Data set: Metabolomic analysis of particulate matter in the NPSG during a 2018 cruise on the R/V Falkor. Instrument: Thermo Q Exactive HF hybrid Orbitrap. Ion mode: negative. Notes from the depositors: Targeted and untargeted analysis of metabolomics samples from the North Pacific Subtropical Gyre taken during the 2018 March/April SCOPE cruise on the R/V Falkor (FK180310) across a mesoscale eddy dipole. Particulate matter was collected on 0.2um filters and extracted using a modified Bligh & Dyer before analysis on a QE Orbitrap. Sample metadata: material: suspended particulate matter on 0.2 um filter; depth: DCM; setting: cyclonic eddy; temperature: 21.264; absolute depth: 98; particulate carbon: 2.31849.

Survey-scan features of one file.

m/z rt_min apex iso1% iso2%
147.067 21.30 3.6e5 - -
795.402 21.30 3.5e5 - -
485.854 21.30 3.4e5 - -
460.900 21.30 3.4e5 - -
750.263 21.30 3.3e5 - -
805.737 21.30 3.1e5 - -
99.019 21.30 2.8e5 - -
663.276 21.30 2.7e5 - -
94.029 21.30 2.4e5 - -
547.327 21.30 2.4e5 - -
283.264 21.30 2.4e5 - -
114.018 21.30 2.0e5 - -
99.005 21.30 2.0e5 - -
72.968 21.30 1.6e5 - -
803.070 21.31 6.7e5 77 -
65.997 21.31 6.4e5 - -
860.381 21.31 6.0e5 - -
885.695 21.31 5.8e5 - -
838.393 21.31 5.8e5 94 -
865.372 21.31 4.6e5 - -
71.982 21.31 4.5e5 - -
273.954 21.31 4.1e5 - -
860.715 21.31 4.1e5 - -
648.453 21.31 3.8e5 - -
394.929 21.31 3.7e5 - -
727.251 21.31 3.6e5 - -
66.009 21.31 3.3e5 - -
789.778 21.31 3.2e5 - -
237.932 21.31 2.7e5 - -
75.008 21.31 2.5e5 - -
160.051 21.31 2.0e5 - -
233.960 21.31 1.9e5 - -
143.990 21.33 4.4e5 - -
644.300 21.33 3.9e5 - -
821.720 21.33 3.7e5 - -
335.398 21.33 3.7e5 - -
568.303 21.33 3.5e5 - -
179.986 21.33 3.0e5 - -
817.733 21.33 2.5e5 - -
898.207 21.33 2.3e5 - -
874.701 21.33 2.0e5 - -
817.398 21.34 4.9e5 - -
227.948 21.34 3.8e5 - -
800.229 21.34 3.5e5 135 -
810.070 21.34 3.2e5 - -
845.393 21.34 2.8e5 - -
327.904 21.34 2.8e5 - -
355.921 21.34 2.7e5 - -
503.825 21.34 2.6e5 - -
761.754 21.34 2.2e5 - -
774.752 21.35 4.3e5 - -
614.302 21.35 3.9e5 - -
873.713 21.35 3.8e5 - -
272.941 21.35 3.2e5 - -
90.008 21.35 2.8e5 - -
81.014 21.35 2.4e5 - -
655.790 21.37 6.0e5 - -
589.831 21.37 5.7e5 - -
399.884 21.38 5.3e5 - -
387.879 21.38 2.8e5 - -
167.988 21.38 1.9e5 - -
177.946 21.40 5.0e5 - -
389.385 21.40 5.0e5 - -
354.936 21.40 4.7e5 - -
102.989 21.40 4.4e5 - -
895.368 21.40 4.2e5 - -
747.790 21.40 3.9e5 - -
378.906 21.40 2.9e5 - -
808.758 21.40 2.6e5 - -
750.762 21.40 2.6e5 - -
352.869 21.40 2.1e5 - -
101.988 21.41 6.3e5 - -
122.035 21.41 6.3e5 - -
171.067 21.41 5.8e5 - -
641.781 21.41 5.7e5 - -
715.757 21.41 5.1e5 48 -
124.051 21.41 4.9e5 - -
171.960 21.41 4.8e5 - -
175.062 21.41 4.4e5 - -
124.982 21.41 3.9e5 - -
186.078 21.41 3.8e5 - -
162.066 21.41 3.4e5 - -
243.919 21.41 3.3e5 - -
189.078 21.41 3.0e5 - -
375.376 21.41 2.9e5 - -
187.062 21.41 2.7e5 - -
152.046 21.41 2.7e5 - -
759.744 21.41 2.4e5 - -
349.883 21.41 2.2e5 - -
439.904 21.41 1.9e5 - -
111.974 21.41 1.6e5 - -
702.097 21.43 4.8e5 - -
121.040 21.43 4.3e5 - -
626.128 21.43 3.6e5 - -
349.390 21.43 3.3e5 - -
747.247 21.43 3.3e5 - -
61.016 21.43 3.1e5 - -
514.819 21.43 2.3e5 - -
185.975 21.43 2.0e5 - -
458.833 21.43 1.8e5 - -
454.853 21.44 6.1e5 - -
805.738 21.44 4.8e5 - -
402.372 21.44 4.0e5 - -
312.876 21.44 3.2e5 - -
60.947 21.44 2.7e5 - -
313.935 21.44 2.6e5 - -
61.027 21.44 2.2e5 - -
697.781 21.44 2.1e5 - -
524.805 21.44 2.1e5 - -
788.088 21.46 4.1e5 - -
814.235 21.46 3.0e5 - -
505.849 21.46 2.7e5 - -
397.861 21.46 2.5e5 - -
123.017 21.46 1.7e5 - -
168.961 21.47 3.3e5 - -
187.955 21.47 3.2e5 - -
287.912 21.47 2.5e5 - -
356.399 21.49 6.8e5 - -
484.871 21.49 2.8e5 - -
503.825 21.49 2.5e5 - -
416.899 21.49 2.3e5 - -
288.896 21.50 2.8e5 - -
736.797 21.50 2.7e5 - -
629.776 21.50 2.6e5 - -
